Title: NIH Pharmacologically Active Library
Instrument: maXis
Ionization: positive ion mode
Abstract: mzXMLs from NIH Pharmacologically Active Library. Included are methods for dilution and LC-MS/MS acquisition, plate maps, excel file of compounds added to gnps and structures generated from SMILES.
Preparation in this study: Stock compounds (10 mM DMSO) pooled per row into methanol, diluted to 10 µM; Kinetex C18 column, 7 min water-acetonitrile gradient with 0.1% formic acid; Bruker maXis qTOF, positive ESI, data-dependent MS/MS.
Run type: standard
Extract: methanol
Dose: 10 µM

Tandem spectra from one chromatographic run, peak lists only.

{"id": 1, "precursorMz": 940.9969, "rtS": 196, "mz": [85.9948, 149.9550, 252.8683, 343.3898, 395.4749, 429.2307, 433.9319, 434.9690, 451.3503, 452.7933, 478.9478, 480.4866, 493.1819, 521.8750, 545.9742, 551.7019, 657.9716, 674.9577, 789.9612, 791.9202, 861.8878, 921.9968], "rel": [75, 67, 55, 63, 57, 67, 47, 45, 100, 85, 43, 62, 67, 48, 80, 53, 52, 70, 63, 67, 50, 48]}

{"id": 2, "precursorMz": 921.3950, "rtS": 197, "mz": [166.0318, 175.9834, 236.9567, 247.9332, 250.9122, 319.9398, 321.9336, 341.9297, 431.9316, 433.9437, 453.9452, 454.9384, 523.9565, 563.9857, 565.9630, 566.9598, 657.9731, 675.9713, 677.9799, 678.9764, 789.9898, 790.9944], "rel": [9, 14, 8, 7, 7, 8, 22, 10, 9, 11, 10, 9, 8, 12, 58, 14, 10, 9, 54, 24, 100, 11]}

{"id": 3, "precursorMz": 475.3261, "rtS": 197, "mz": [158.9777, 169.0135, 179.2126, 182.9029, 197.0109, 199.0611, 200.0817, 234.9153, 242.9135, 272.8582, 286.7971, 304.1784, 320.9505, 327.8365, 344.9184, 361.2529, 374.0134, 402.9269, 406.9078, 414.2637, 427.3979, 475.3265], "rel": [13, 15, 17, 21, 20, 16, 13, 16, 18, 19, 12, 16, 13, 15, 15, 17, 15, 17, 15, 17, 14, 100]}

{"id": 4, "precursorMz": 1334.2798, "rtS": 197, "mz": [133.9781, 262.2297, 301.1453, 364.7795, 396.2352, 402.7232, 413.2628, 413.6886, 414.2721, 416.2632, 605.6497, 744.8334, 749.8607, 864.9699, 939.6669, 944.0036, 945.3311, 954.9382, 997.6834, 1025.9691, 1214.3254, 1234.9902], "rel": [26, 21, 16, 23, 21, 18, 100, 18, 64, 24, 15, 20, 16, 20, 14, 15, 13, 16, 24, 12, 12, 12]}

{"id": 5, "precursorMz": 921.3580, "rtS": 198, "mz": [166.0254, 175.9914, 229.9253, 238.9491, 250.9132, 320.9257, 321.9329, 341.9360, 342.9254, 451.9612, 453.9529, 454.9345, 545.9532, 563.9728, 565.9657, 566.9607, 657.9713, 677.9785, 678.9686, 789.9896, 790.9836, 791.9839], "rel": [12, 9, 15, 9, 10, 9, 12, 19, 9, 10, 18, 10, 9, 9, 44, 16, 14, 63, 18, 100, 28, 8]}

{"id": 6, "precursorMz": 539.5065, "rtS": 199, "mz": [49.9119, 120.8358, 150.9706, 159.0479, 161.1608, 167.9466, 223.1304, 248.9968, 259.9207, 294.0314, 294.9091, 300.9173, 311.8839, 339.9831, 342.9068, 346.9617, 350.9846, 365.8522, 395.4818, 404.1382, 434.9357, 454.9547], "rel": [84, 81, 82, 93, 75, 65, 68, 77, 77, 79, 75, 74, 89, 81, 84, 68, 95, 60, 100, 60, 63, 65]}

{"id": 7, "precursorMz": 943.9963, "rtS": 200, "mz": [133.9872, 292.8686, 330.8414, 404.7624, 424.8298, 451.5192, 454.9470, 481.0449, 499.0020, 581.8531, 594.8293, 639.9373, 655.7473, 694.8906, 755.6046, 755.6538, 780.9135, 789.9886, 799.9042, 892.6456, 903.0283, 943.9844], "rel": [17, 22, 23, 19, 22, 26, 29, 18, 20, 17, 20, 19, 19, 20, 16, 17, 27, 18, 24, 16, 17, 100]}

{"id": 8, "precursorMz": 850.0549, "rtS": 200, "mz": [64.0870, 189.9352, 194.0081, 210.9196, 248.9181, 268.9206, 299.9271, 328.9688, 337.9346, 359.9496, 423.0226, 543.9483, 546.9575, 564.9301, 615.8010, 635.9459, 639.1270, 675.9750, 683.4015, 694.0095, 807.9976, 809.0089], "rel": [14, 14, 22, 13, 14, 15, 14, 14, 12, 18, 14, 13, 14, 13, 12, 13, 13, 14, 15, 22, 100, 14]}

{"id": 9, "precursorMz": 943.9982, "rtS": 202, "mz": [135.0074, 167.0604, 248.9119, 278.9142, 333.9730, 378.8516, 395.4668, 395.9851, 412.0910, 414.0244, 417.9661, 489.9780, 498.4907, 557.1378, 563.8428, 635.9661, 649.6508, 691.9349, 834.1036, 838.7200, 877.2935, 901.9701], "rel": [57, 64, 56, 54, 68, 64, 58, 51, 58, 53, 100, 51, 71, 63, 57, 51, 53, 71, 76, 65, 53, 61]}

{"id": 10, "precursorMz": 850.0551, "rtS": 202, "mz": [234.0405, 319.9161, 329.9732, 402.8628, 431.9439, 451.9465, 472.9341, 523.9307, 563.9561, 563.9818, 564.9725, 583.9626, 619.8378, 655.9564, 661.7803, 675.9843, 676.9905, 677.0049, 693.9939, 807.9957, 809.0071, 809.9949], "rel": [10, 11, 11, 9, 13, 10, 11, 11, 9, 15, 10, 9, 10, 18, 10, 17, 10, 9, 13, 100, 30, 9]}

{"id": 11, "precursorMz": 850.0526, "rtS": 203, "mz": [139.8839, 156.0501, 209.0306, 245.9344, 249.8926, 254.9805, 258.9717, 319.9350, 439.9892, 451.9677, 471.9607, 496.0234, 514.8196, 525.8197, 543.9703, 583.9675, 655.9544, 675.9833, 729.7716, 789.9889, 808.0026, 809.0046], "rel": [9, 12, 12, 10, 10, 12, 10, 12, 10, 9, 10, 12, 9, 11, 10, 10, 12, 22, 12, 9, 100, 16]}

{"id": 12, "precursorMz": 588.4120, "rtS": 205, "mz": [173.0976, 254.3199, 261.0868, 297.0629, 300.1651, 300.9656, 305.0294, 313.0062, 359.9716, 364.8592, 402.1601, 426.8835, 446.0551, 459.3430, 470.2199, 487.1934, 492.1525, 505.3086, 534.1725, 564.9210, 570.4121, 588.4156], "rel": [16, 11, 15, 15, 13, 8, 7, 9, 13, 8, 14, 17, 12, 17, 13, 13, 7, 9, 8, 8, 14, 100]}

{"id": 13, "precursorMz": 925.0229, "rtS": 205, "mz": [229.9249, 321.9290, 341.9377, 433.9413, 453.9475, 565.9637, 566.9517, 677.9785, 678.9720, 789.9861, 790.9869, 922.0121, 923.0128], "rel": [2, 3, 2, 2, 4, 6, 3, 12, 3, 6, 3, 100, 40]}

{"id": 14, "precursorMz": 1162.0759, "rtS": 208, "mz": [135.0051, 138.0070, 159.0830, 181.0495, 240.0863, 241.0667, 242.0764, 337.1227, 413.2714, 626.3257, 630.6167, 670.6465, 734.5588, 833.6320, 866.1519, 922.0084, 943.9957, 945.0057, 958.7049, 996.1114, 996.9533, 1042.4749], "rel": [18, 19, 14, 20, 22, 100, 20, 14, 19, 18, 16, 15, 15, 17, 16, 16, 27, 17, 17, 25, 16, 15]}

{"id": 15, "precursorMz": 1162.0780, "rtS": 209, "mz": [70.9250, 113.1155, 159.0629, 181.0503, 185.1085, 214.0063, 228.8418, 236.0819, 241.0685, 242.0765, 318.9069, 414.2755, 465.8409, 532.0355, 697.2221, 698.9574, 832.1389, 839.9942, 921.9986, 922.1173, 925.5049, 943.9663], "rel": [18, 12, 15, 13, 13, 13, 11, 13, 100, 21, 11, 12, 13, 14, 13, 14, 12, 11, 13, 13, 11, 11]}

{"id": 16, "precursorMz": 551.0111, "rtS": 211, "mz": [91.0749, 97.9524, 115.9625, 117.9587, 166.9447, 168.9410, 178.9888, 184.9488, 210.9226, 221.0837, 229.9873, 246.9595, 250.9225, 266.9400, 287.0194, 321.9317, 323.8378, 352.8999, 416.9373, 492.8238, 503.9538, 545.9550], "rel": [63, 42, 100, 75, 43, 59, 66, 43, 59, 54, 66, 44, 59, 46, 49, 62, 57, 53, 46, 54, 54, 45]}

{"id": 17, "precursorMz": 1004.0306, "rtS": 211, "mz": [333.0607, 414.2797, 445.8743, 465.1968, 469.8402, 486.7761, 491.8081, 497.9002, 502.8196, 557.8569, 586.0375, 589.2363, 598.9626, 634.9528, 680.9689, 702.1393, 827.0143, 860.8770, 944.0037, 944.9966, 945.9916, 964.7109], "rel": [24, 15, 19, 14, 17, 19, 18, 19, 14, 19, 19, 14, 15, 14, 14, 17, 18, 19, 100, 26, 16, 14]}

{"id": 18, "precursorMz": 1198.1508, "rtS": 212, "mz": [71.0911, 114.9668, 123.0004, 159.1182, 241.9372, 277.1418, 278.1422, 279.1203, 279.1469, 300.9069, 531.0078, 598.4561, 686.3966, 710.8998, 713.6832, 826.4420, 901.9523, 922.0013, 930.7377, 970.5304, 1003.8784, 1121.2405], "rel": [17, 20, 13, 24, 17, 100, 46, 18, 14, 24, 18, 17, 17, 16, 20, 20, 17, 22, 12, 15, 15, 12]}

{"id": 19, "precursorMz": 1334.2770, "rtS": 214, "mz": [107.9641, 171.0038, 301.1416, 319.3762, 357.2314, 373.9247, 413.2633, 414.2707, 415.2708, 431.2740, 481.2938, 509.0196, 588.9124, 605.7570, 613.9750, 818.7015, 821.3175, 828.6346, 840.8596, 943.9907, 1058.3496, 1251.0229], "rel": [11, 14, 10, 12, 10, 9, 100, 51, 9, 8, 10, 10, 8, 9, 16, 10, 10, 8, 9, 9, 15, 9]}

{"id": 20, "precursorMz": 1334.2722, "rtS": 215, "mz": [106.9367, 133.9803, 133.9988, 167.0785, 176.0269, 186.0222, 238.9037, 302.1545, 308.1239, 318.1256, 389.1400, 409.2356, 410.1581, 413.2696, 414.2700, 415.2688, 416.2712, 454.3701, 703.2474, 884.2222, 944.0046, 1096.4083], "rel": [23, 16, 28, 21, 16, 20, 14, 23, 15, 16, 14, 27, 19, 100, 39, 37, 14, 14, 22, 21, 14, 16]}

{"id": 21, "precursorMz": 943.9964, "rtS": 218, "mz": [219.0583, 293.2844, 332.0046, 339.9720, 379.0648, 384.2906, 433.9235, 450.7669, 457.2212, 507.5121, 535.8528, 639.9496, 642.7954, 657.9613, 659.7186, 677.9496, 678.0014, 688.8183, 737.3885, 749.6752, 901.9942, 921.9835], "rel": [80, 62, 72, 82, 80, 75, 72, 62, 63, 100, 95, 60, 88, 67, 63, 65, 58, 63, 70, 72, 68, 67]}

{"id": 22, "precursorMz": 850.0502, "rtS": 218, "mz": [153.9885, 174.9854, 185.9489, 245.9316, 285.9314, 299.9306, 319.9243, 347.8223, 451.9448, 470.9673, 472.9861, 514.9823, 523.9675, 543.9586, 583.8329, 655.9820, 661.3401, 682.7723, 722.2318, 808.0083, 808.9995, 810.0347], "rel": [14, 14, 19, 16, 14, 15, 19, 25, 22, 14, 14, 20, 18, 22, 15, 16, 16, 18, 14, 100, 29, 16]}

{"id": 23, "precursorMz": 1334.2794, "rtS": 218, "mz": [132.9824, 189.0558, 301.1454, 313.0449, 324.2606, 364.2778, 366.1682, 367.2887, 413.2660, 413.4699, 413.6723, 414.1623, 414.2702, 414.4174, 414.8268, 661.4009, 920.7401, 943.9788, 961.2462, 961.6473, 1062.1088, 1064.0101], "rel": [23, 15, 46, 23, 22, 24, 25, 15, 100, 18, 18, 22, 31, 19, 27, 19, 16, 22, 26, 23, 22, 16]}

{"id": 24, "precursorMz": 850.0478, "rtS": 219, "mz": [163.1249, 169.9592, 173.9916, 269.7961, 308.9978, 328.9797, 329.9877, 335.8743, 384.1853, 411.9470, 451.9594, 592.0078, 636.9855, 647.7090, 649.8690, 675.9796, 676.0749, 704.6307, 808.0001, 808.1608, 808.2910, 809.0204], "rel": [18, 14, 16, 16, 19, 15, 14, 16, 15, 14, 15, 14, 16, 20, 15, 27, 16, 17, 100, 14, 16, 62]}

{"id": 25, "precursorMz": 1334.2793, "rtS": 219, "mz": [301.1406, 305.9825, 311.1111, 359.7110, 413.1259, 413.1947, 413.2639, 414.2639, 738.5401, 784.7170, 814.9191, 832.1850, 899.6286, 906.6925, 922.0510, 943.4529, 944.0032, 945.0369, 1035.5341, 1041.0173, 1050.4009, 1053.6932], "rel": [22, 23, 15, 17, 16, 14, 100, 40, 17, 18, 15, 18, 23, 13, 13, 13, 15, 18, 15, 14, 22, 18]}

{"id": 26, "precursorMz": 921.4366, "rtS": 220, "mz": [212.9130, 238.9539, 245.9430, 247.9353, 256.9643, 321.9311, 340.9241, 341.9349, 433.9463, 453.9478, 454.9390, 545.9571, 565.9525, 651.5648, 655.9591, 657.9611, 657.9681, 675.9929, 677.9755, 678.9786, 789.9925, 790.9918], "rel": [7, 10, 8, 16, 8, 15, 11, 11, 15, 12, 8, 10, 33, 7, 8, 10, 11, 17, 61, 9, 100, 18]}

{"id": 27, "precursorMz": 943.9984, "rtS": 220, "mz": [94.0428, 235.1227, 237.0554, 315.9497, 341.0187, 349.2120, 362.8926, 442.4768, 443.0003, 481.4905, 495.7177, 507.8979, 619.9223, 649.7424, 657.9308, 674.8336, 696.7495, 734.1010, 746.9095, 902.0027, 923.0003, 943.9913], "rel": [22, 23, 23, 18, 19, 18, 24, 26, 23, 18, 21, 18, 20, 19, 19, 21, 21, 19, 24, 24, 21, 100]}

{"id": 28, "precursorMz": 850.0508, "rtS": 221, "mz": [107.9683, 135.0075, 165.9433, 175.9847, 268.9208, 319.9449, 329.9697, 378.9796, 437.7878, 451.9505, 489.2031, 534.0116, 553.1239, 593.8786, 606.4286, 625.2608, 640.1995, 656.9714, 669.4467, 807.9933, 808.9995, 810.0122], "rel": [8, 8, 8, 9, 9, 9, 7, 9, 8, 10, 9, 9, 8, 10, 9, 9, 9, 10, 7, 100, 30, 12]}

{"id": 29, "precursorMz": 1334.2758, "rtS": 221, "mz": [92.9324, 242.0735, 259.9400, 297.0286, 339.1579, 345.3768, 397.0398, 413.1706, 413.2642, 414.2651, 630.7672, 636.7697, 667.8821, 738.8161, 775.3510, 781.6927, 858.8929, 912.9902, 943.9694, 978.4459, 1139.1456, 1142.7623], "rel": [18, 15, 16, 13, 13, 15, 16, 15, 100, 14, 14, 14, 17, 16, 23, 13, 16, 13, 23, 24, 15, 16]}

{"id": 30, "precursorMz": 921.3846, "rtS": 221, "mz": [175.9915, 250.9130, 317.9446, 320.9207, 321.9315, 341.9307, 362.9185, 433.9406, 453.9483, 544.9396, 565.9640, 566.9421, 655.9774, 675.9846, 677.9719, 678.9805, 730.2611, 733.3462, 769.9858, 789.9891, 790.9974, 807.9971], "rel": [7, 7, 6, 6, 27, 13, 6, 11, 22, 6, 48, 16, 6, 8, 77, 24, 7, 6, 9, 100, 15, 8]}

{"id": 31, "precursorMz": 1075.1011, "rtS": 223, "mz": [154.0983, 157.0937, 265.1579, 379.4138, 487.4704, 531.7330, 572.3152, 612.7875, 667.6818, 694.1307, 704.6311, 719.7471, 738.7352, 760.6688, 764.4720, 798.7906, 800.8000, 838.6802, 917.6872, 922.0152, 944.0893, 1050.7240], "rel": [100, 29, 30, 38, 38, 31, 30, 28, 24, 18, 24, 25, 27, 29, 26, 20, 22, 40, 27, 20, 18, 25]}

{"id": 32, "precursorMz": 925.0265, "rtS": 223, "mz": [247.9341, 321.9256, 433.9529, 565.9639, 677.9788, 678.9641, 789.9915, 790.9886, 922.0092, 923.0132], "rel": [2, 5, 2, 4, 8, 3, 11, 3, 100, 33]}

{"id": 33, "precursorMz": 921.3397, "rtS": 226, "mz": [247.9289, 250.9113, 319.9349, 321.9251, 339.9309, 342.9198, 364.8706, 411.9333, 433.9425, 453.9474, 545.9553, 563.9730, 565.9625, 566.9503, 608.5232, 657.9663, 677.9765, 678.9664, 789.9922, 790.9897, 791.0590, 808.0038], "rel": [9, 13, 8, 17, 6, 7, 6, 6, 7, 14, 11, 7, 45, 11, 7, 12, 71, 23, 100, 20, 8, 12]}

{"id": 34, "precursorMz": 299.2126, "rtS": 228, "mz": [119.0593, 170.1001, 175.1065, 182.0967, 183.0993, 184.1158, 185.1246, 186.1308, 196.1113, 197.1225, 198.1272, 199.1324, 210.1249, 212.1476, 213.1566, 226.1581, 229.1399, 239.1621, 240.1326, 248.1275, 254.1918, 299.2133], "rel": [16, 22, 17, 13, 12, 25, 25, 13, 32, 17, 34, 26, 17, 34, 21, 13, 15, 16, 15, 15, 18, 100]}

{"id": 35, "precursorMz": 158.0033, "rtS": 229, "mz": [82.5690, 124.9705], "rel": [64, 100]}

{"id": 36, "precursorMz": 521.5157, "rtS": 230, "mz": [51.9414, 67.9368, 150.9680, 175.9902, 190.1491, 207.0183, 246.9250, 247.9425, 297.1313, 320.0309, 321.8243, 321.9672, 330.9571, 335.7209, 362.9237, 370.8635, 395.4761, 413.9190, 414.2754, 505.2948, 509.8954, 513.9257], "rel": [100, 55, 42, 77, 62, 65, 65, 67, 43, 57, 38, 87, 60, 80, 48, 55, 65, 58, 52, 48, 70, 70]}

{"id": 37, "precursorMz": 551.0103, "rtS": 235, "mz": [115.9591, 115.9977, 117.9621, 119.9561, 133.0811, 133.9757, 183.0617, 184.9600, 201.0908, 229.9300, 245.9347, 330.9066, 339.1908, 349.9263, 357.8788, 363.8790, 385.4698, 395.9855, 418.1899, 421.9673, 441.5269, 513.0014], "rel": [100, 48, 65, 35, 36, 45, 41, 39, 38, 54, 46, 40, 36, 40, 42, 38, 50, 35, 49, 37, 53, 35]}

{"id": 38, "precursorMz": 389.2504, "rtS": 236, "mz": [121.0310, 143.8784, 149.0236, 150.0242, 150.0865, 159.9352, 172.1118, 190.0587, 225.0550, 233.9948, 247.9395, 258.9045, 259.8789, 325.2577, 387.2537, 389.2453, 389.2558], "rel": [23, 16, 100, 40, 9, 5, 17, 13, 20, 16, 2, 25, 15, 16, 15, 13, 22]}

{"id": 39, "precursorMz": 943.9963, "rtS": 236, "mz": [133.9827, 243.0561, 362.7941, 370.9788, 451.4940, 458.8867, 485.9159, 518.0809, 548.8726, 551.7486, 585.7582, 596.8409, 607.8950, 615.1100, 642.7753, 707.2379, 711.6644, 741.0141, 774.5309, 873.0604, 901.9764, 943.9835], "rel": [28, 28, 26, 30, 38, 28, 21, 20, 21, 44, 26, 23, 25, 21, 36, 28, 23, 26, 27, 27, 32, 100]}

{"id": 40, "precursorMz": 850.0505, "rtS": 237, "mz": [144.0026, 155.1292, 165.9459, 268.2260, 277.9612, 320.9397, 332.9845, 355.0793, 359.9575, 431.9541, 502.2932, 525.9294, 535.2081, 539.7946, 544.9581, 563.9743, 603.4572, 658.9930, 675.9560, 675.9903, 808.0001, 809.0015], "rel": [31, 26, 28, 27, 28, 28, 32, 25, 25, 50, 25, 28, 29, 24, 24, 24, 27, 26, 29, 28, 100, 61]}

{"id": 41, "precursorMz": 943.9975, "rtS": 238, "mz": [134.9959, 136.0107, 264.1541, 299.1969, 343.0874, 396.4887, 410.8395, 426.8671, 433.9359, 435.2927, 442.4851, 442.9667, 499.9977, 545.9807, 591.1171, 642.9922, 755.6979, 770.9679, 923.0425, 924.2643, 941.4550, 943.9850], "rel": [33, 34, 33, 42, 32, 37, 43, 42, 35, 44, 32, 38, 46, 37, 43, 33, 41, 34, 36, 38, 36, 100]}

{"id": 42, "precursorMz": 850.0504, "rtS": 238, "mz": [135.0028, 175.0170, 283.0612, 320.7900, 338.9526, 359.9564, 367.8802, 388.0061, 460.4100, 483.9436, 523.9579, 537.0375, 564.0083, 585.0192, 626.9689, 643.6283, 655.9718, 662.8509, 675.9819, 807.3350, 807.9957, 809.0141], "rel": [16, 15, 15, 18, 16, 15, 19, 17, 15, 15, 17, 17, 16, 18, 19, 18, 15, 16, 17, 15, 100, 20]}

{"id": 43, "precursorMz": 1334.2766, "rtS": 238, "mz": [203.8918, 301.1450, 350.2429, 363.1694, 385.1886, 399.8962, 413.0815, 413.2658, 414.2724, 415.2466, 415.2809, 429.0410, 840.7330, 851.4952, 939.6361, 943.9604, 1036.6426, 1090.5245, 1100.5706, 1179.7379, 1199.5215, 1252.5233], "rel": [11, 13, 12, 14, 11, 9, 10, 100, 25, 13, 14, 11, 10, 13, 12, 12, 13, 11, 11, 12, 10, 12]}

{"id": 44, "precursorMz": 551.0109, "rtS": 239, "mz": [53.9734, 98.9774, 99.8644, 115.9617, 117.9587, 119.9514, 141.9963, 165.9484, 170.9310, 184.9542, 187.9982, 226.9729, 236.9573, 254.9646, 281.9572, 295.8258, 321.2143, 350.9696, 387.1089, 402.1162, 451.4728, 545.9406], "rel": [38, 42, 33, 48, 100, 29, 33, 30, 30, 33, 34, 29, 35, 30, 37, 33, 35, 35, 29, 33, 30, 32]}

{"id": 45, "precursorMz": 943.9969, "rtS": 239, "mz": [106.9655, 208.1224, 293.1073, 409.0706, 430.1755, 442.4936, 451.4687, 453.9375, 480.4779, 507.5033, 510.1431, 538.7686, 566.9664, 637.6891, 637.8600, 689.7956, 719.7096, 766.7849, 790.9852, 838.7491, 922.0031, 943.9908], "rel": [20, 25, 29, 23, 21, 33, 31, 31, 23, 25, 23, 24, 20, 21, 27, 23, 21, 28, 25, 20, 23, 100]}

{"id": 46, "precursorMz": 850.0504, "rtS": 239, "mz": [106.9532, 161.0345, 175.9912, 222.9877, 236.9666, 246.9189, 254.9742, 299.9376, 431.8531, 431.9422, 451.9637, 453.9799, 557.7301, 583.9822, 655.9776, 676.0154, 798.0482, 807.4709, 807.7481, 807.9993, 809.0084, 810.0140], "rel": [11, 13, 11, 12, 13, 13, 13, 11, 13, 20, 13, 13, 12, 13, 17, 16, 13, 13, 12, 100, 22, 19]}

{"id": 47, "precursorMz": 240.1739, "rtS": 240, "mz": [109.0671, 123.1197, 155.0845, 181.0878, 182.0987, 187.0389, 194.1191, 196.1133, 197.1207, 208.1167, 240.1745], "rel": [24, 4, 22, 28, 31, 24, 24, 23, 33, 20, 100]}

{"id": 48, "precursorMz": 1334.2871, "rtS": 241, "mz": [107.9620, 171.0013, 242.9754, 255.0409, 301.1411, 319.3514, 352.0368, 394.8655, 404.3823, 413.2651, 413.3283, 414.2712, 415.2774, 796.7273, 808.3759, 826.6939, 847.7476, 898.5307, 912.2986, 986.0870, 1042.4756, 1097.2124], "rel": [18, 17, 19, 15, 44, 27, 18, 15, 21, 100, 17, 54, 17, 18, 15, 15, 14, 15, 14, 15, 18, 19]}

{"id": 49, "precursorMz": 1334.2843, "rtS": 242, "mz": [118.0343, 132.9847, 145.1345, 227.0389, 274.1451, 301.1367, 366.9073, 407.9682, 413.2666, 414.2738, 414.7984, 415.0943, 415.2890, 420.4192, 421.2317, 428.9832, 813.9422, 827.0773, 868.4148, 869.5823, 877.5530, 944.0093], "rel": [23, 29, 18, 20, 39, 66, 28, 20, 100, 55, 20, 21, 25, 25, 28, 24, 28, 25, 41, 28, 19, 21]}

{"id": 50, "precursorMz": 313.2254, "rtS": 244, "mz": [121.0306, 149.0374, 163.0384, 171.1079, 172.1195, 183.1236, 184.1249, 185.1223, 185.1816, 187.9623, 196.0872, 196.1129, 198.1311, 198.1522, 199.1404, 212.1394, 213.1569, 226.1580, 242.1446, 254.1813, 295.2611, 313.2250], "rel": [21, 27, 19, 20, 19, 36, 53, 25, 20, 25, 20, 25, 43, 25, 29, 25, 34, 23, 21, 26, 20, 100]}

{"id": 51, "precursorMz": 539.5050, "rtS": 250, "mz": [135.0791, 139.9875, 146.0422, 211.0757, 257.9478, 270.1427, 276.7843, 280.8887, 282.2680, 285.2586, 289.8519, 319.9242, 321.9244, 334.0020, 360.9161, 363.9928, 386.8464, 394.2249, 395.4852, 433.8902, 461.8801, 479.2221], "rel": [34, 24, 31, 27, 39, 28, 47, 31, 25, 40, 48, 38, 35, 40, 26, 25, 38, 26, 100, 42, 33, 26]}

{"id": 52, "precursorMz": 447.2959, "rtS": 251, "mz": [112.9611, 156.9764, 158.0004, 161.1001, 163.0766, 164.9193, 171.0351, 181.0878, 199.0750, 205.8545, 227.0239, 227.9905, 238.8698, 249.8548, 255.9189, 271.1479, 310.8899, 331.1963, 404.0261, 413.1664, 435.0311, 447.2926], "rel": [14, 10, 11, 17, 13, 14, 11, 11, 13, 10, 16, 14, 10, 15, 10, 10, 15, 15, 13, 14, 13, 100]}

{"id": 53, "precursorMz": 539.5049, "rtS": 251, "mz": [53.0416, 145.1009, 151.9404, 245.9375, 246.9157, 248.8993, 251.1242, 291.0731, 301.9262, 321.9531, 334.1076, 337.9529, 347.9930, 381.9960, 395.4786, 397.8293, 416.9007, 424.4759, 431.9646, 433.9276, 440.8329, 456.9615], "rel": [55, 49, 52, 52, 44, 46, 44, 52, 45, 46, 48, 56, 49, 47, 61, 51, 61, 54, 47, 100, 46, 59]}

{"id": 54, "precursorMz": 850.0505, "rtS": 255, "mz": [156.1371, 201.0455, 299.9340, 328.9724, 340.9230, 347.9929, 384.9853, 414.1985, 523.9501, 524.9984, 564.9396, 567.2363, 582.7944, 584.9730, 655.9590, 675.9920, 694.6021, 750.7216, 807.9993, 808.2907, 809.0095, 810.0273], "rel": [13, 14, 15, 16, 16, 14, 15, 14, 16, 16, 21, 17, 14, 14, 16, 30, 17, 18, 100, 14, 27, 16]}

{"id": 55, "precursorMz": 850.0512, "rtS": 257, "mz": [80.0352, 236.9512, 248.8962, 276.9698, 308.8824, 309.9818, 341.3569, 359.9602, 388.9908, 403.7022, 431.9429, 543.9678, 556.8842, 563.9778, 605.4683, 618.3078, 675.9848, 693.9505, 717.8046, 808.0069, 808.0901, 808.9969], "rel": [16, 12, 11, 11, 10, 15, 10, 10, 12, 10, 16, 19, 10, 9, 14, 10, 26, 10, 11, 100, 16, 16]}

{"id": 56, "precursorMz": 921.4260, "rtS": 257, "mz": [153.9860, 167.9344, 299.9322, 320.9165, 321.9271, 337.9479, 339.9304, 341.9384, 362.9278, 451.9576, 453.9481, 545.9528, 563.9635, 565.9627, 566.0351, 566.9506, 657.9679, 677.9780, 678.9799, 769.9738, 789.9885, 790.9976], "rel": [10, 14, 11, 13, 33, 10, 13, 20, 11, 12, 26, 20, 13, 35, 12, 19, 21, 81, 46, 16, 100, 30]}

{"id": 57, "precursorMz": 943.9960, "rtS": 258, "mz": [140.9570, 189.0201, 374.9453, 414.1419, 424.4730, 451.4770, 465.8194, 516.5190, 518.3072, 565.9762, 594.7857, 609.8401, 617.8524, 646.7676, 695.0534, 739.0756, 780.5744, 785.7933, 803.6407, 903.0224, 933.8369, 944.0034], "rel": [30, 42, 34, 31, 52, 39, 36, 43, 29, 35, 32, 32, 32, 29, 38, 36, 36, 32, 34, 32, 45, 100]}

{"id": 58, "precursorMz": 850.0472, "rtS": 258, "mz": [107.9641, 128.9577, 154.9928, 219.1348, 226.9969, 232.9183, 245.9284, 319.9349, 340.9120, 370.9710, 430.9476, 501.7802, 507.0503, 543.9664, 570.3644, 636.0012, 656.9405, 675.9831, 703.3157, 807.9924, 809.0135, 810.0289], "rel": [13, 16, 15, 17, 13, 11, 13, 15, 15, 13, 15, 12, 11, 17, 13, 16, 20, 16, 13, 100, 13, 12]}

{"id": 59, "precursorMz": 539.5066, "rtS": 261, "mz": [95.0141, 143.0464, 150.9631, 160.9208, 202.1023, 206.9782, 236.9970, 254.1706, 267.1545, 311.9751, 318.1147, 321.9279, 334.6898, 340.9193, 347.9446, 355.0191, 379.2235, 422.8793, 433.9398, 481.2719, 483.1556, 537.3832], "rel": [75, 66, 75, 72, 72, 65, 52, 61, 51, 77, 63, 61, 66, 58, 59, 62, 49, 66, 54, 54, 58, 100]}

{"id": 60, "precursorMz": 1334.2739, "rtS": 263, "mz": [110.9709, 113.1431, 135.0051, 162.0159, 203.9883, 207.1616, 277.9976, 301.1517, 302.1411, 350.6713, 413.2632, 414.1703, 414.2564, 419.2162, 737.3344, 811.4740, 819.7556, 897.5642, 930.4826, 1037.3024, 1057.2365, 1129.3723], "rel": [14, 14, 16, 15, 21, 17, 18, 29, 19, 17, 100, 20, 18, 19, 19, 15, 14, 19, 29, 26, 17, 15]}

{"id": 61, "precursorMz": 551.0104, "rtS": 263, "mz": [115.0009, 115.9593, 117.9619, 120.9583, 142.0318, 148.9597, 154.9928, 200.1968, 240.9229, 243.9474, 247.8423, 248.1055, 248.9998, 249.8957, 250.9129, 254.8788, 273.0718, 307.1150, 339.9793, 342.9214, 433.9401, 549.3575], "rel": [54, 61, 86, 53, 51, 57, 57, 72, 67, 57, 56, 54, 58, 52, 53, 51, 63, 59, 71, 54, 62, 100]}

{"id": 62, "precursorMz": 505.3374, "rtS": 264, "mz": [135.0051, 144.8469, 149.0229, 158.8572, 181.0932, 197.1058, 221.9012, 233.0186, 239.9138, 258.0150, 276.9003, 282.1645, 292.9675, 306.1705, 324.8809, 342.1995, 347.7332, 350.8317, 430.2869, 435.4214, 447.2833, 505.3332], "rel": [10, 11, 11, 10, 10, 11, 11, 12, 11, 13, 10, 13, 12, 13, 12, 10, 12, 10, 10, 11, 13, 100]}

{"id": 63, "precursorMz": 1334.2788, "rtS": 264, "mz": [154.0922, 173.0845, 189.0339, 208.8810, 289.8317, 301.1386, 413.2670, 414.2707, 415.2627, 415.2931, 419.0003, 564.7695, 668.6898, 719.6293, 766.9059, 802.3211, 848.9475, 930.7924, 945.0186, 957.0731, 1016.9108, 1196.5662], "rel": [13, 10, 10, 15, 12, 20, 100, 17, 13, 13, 11, 12, 10, 9, 9, 9, 9, 13, 9, 10, 21, 11]}
